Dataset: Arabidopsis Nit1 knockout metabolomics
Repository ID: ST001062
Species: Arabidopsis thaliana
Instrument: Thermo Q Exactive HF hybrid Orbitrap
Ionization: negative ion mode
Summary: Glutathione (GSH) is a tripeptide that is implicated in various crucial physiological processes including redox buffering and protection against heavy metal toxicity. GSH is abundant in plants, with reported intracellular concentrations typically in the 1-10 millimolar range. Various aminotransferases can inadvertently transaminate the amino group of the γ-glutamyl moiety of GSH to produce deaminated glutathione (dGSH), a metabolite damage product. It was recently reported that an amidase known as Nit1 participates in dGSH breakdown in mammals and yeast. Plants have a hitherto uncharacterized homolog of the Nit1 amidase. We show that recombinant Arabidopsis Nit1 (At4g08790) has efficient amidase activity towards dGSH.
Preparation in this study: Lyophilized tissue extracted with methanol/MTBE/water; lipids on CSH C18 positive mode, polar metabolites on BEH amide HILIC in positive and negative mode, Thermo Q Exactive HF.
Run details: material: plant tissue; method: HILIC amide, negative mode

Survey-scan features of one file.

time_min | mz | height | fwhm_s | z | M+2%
8.54 | 234.0253 | 7.3e5 | 3 | - | -
8.54 | 462.0411 | 5.5e5 | 2 | - | -
8.54 | 133.0374 | 5.5e5 | 3 | - | -
8.54 | 361.1384 | 5.4e5 | 2 | - | -
8.54 | 103.0025 | 5.2e5 | 4 | - | -
8.54 | 376.1097 | 5.0e5 | 3 | - | -
8.54 | 389.0579 | 4.9e5 | 2 | - | -
8.54 | 248.0775 | 4.8e5 | 3 | - | -
8.54 | 345.0454 | 4.8e5 | 2 | - | -
8.54 | 218.0666 | 4.6e5 | 7 | - | -
8.54 | 278.0693 | 3.9e5 | 3 | - | -
8.54 | 383.1054 | 3.5e5 | 2 | - | -
8.54 | 249.0616 | 3.4e5 | 5 | - | -
8.54 | 413.1165 | 3.2e5 | 2 | - | -
8.54 | 127.0026 | 2.9e5 | 4 | - | -
8.54 | 261.0253 | 2.8e5 | 2 | - | -
8.54 | 549.1384 | 2.8e5 | 2 | - | -
8.55 | 105.0311 | 5.2e5 | 3 | - | -
8.55 | 446.1514 | 3.6e5 | 2 | - | -
8.55 | 320.0446 | 2.9e5 | 2 | - | -
8.56 | 197.9894 | 6.5e5 | 2 | - | -
8.56 | 168.9899 | 4.9e5 | 3 | - | -
8.56 | 255.0543 | 4.3e5 | 5 | - | -
8.56 | 131.0340 | 4.4e6 | 2 | - | -
8.56 | 182.9962 | 4.1e6 | 5 | - | -
8.56 | 235.0458 | 2.0e6 | 4 | 1 | -
8.56 | 131.0450 | 1.5e6 | 1 | - | -
8.56 | 265.0567 | 1.3e6 | 6 | - | -
8.56 | 209.0121 | 1.0e6 | 5 | - | -
8.56 | 217.0826 | 7.7e5 | 3 | - | -
8.56 | 455.0978 | 6.2e5 | 4 | - | -
8.56 | 331.0886 | 4.8e5 | 3 | - | -
8.56 | 165.0304 | 4.1e5 | 4 | - | -
8.56 | 344.1100 | 3.9e5 | 2 | - | -
8.56 | 272.0865 | 3.7e5 | 2 | - | -
8.56 | 361.0991 | 3.1e5 | 3 | - | -
8.56 | 223.0279 | 3.1e5 | 7 | - | -
8.56 | 244.9633 | 2.9e5 | 2 | - | -
8.57 | 260.0250 | 4.7e5 | 2 | - | -
8.57 | 254.0154 | 4.2e5 | 4 | - | -
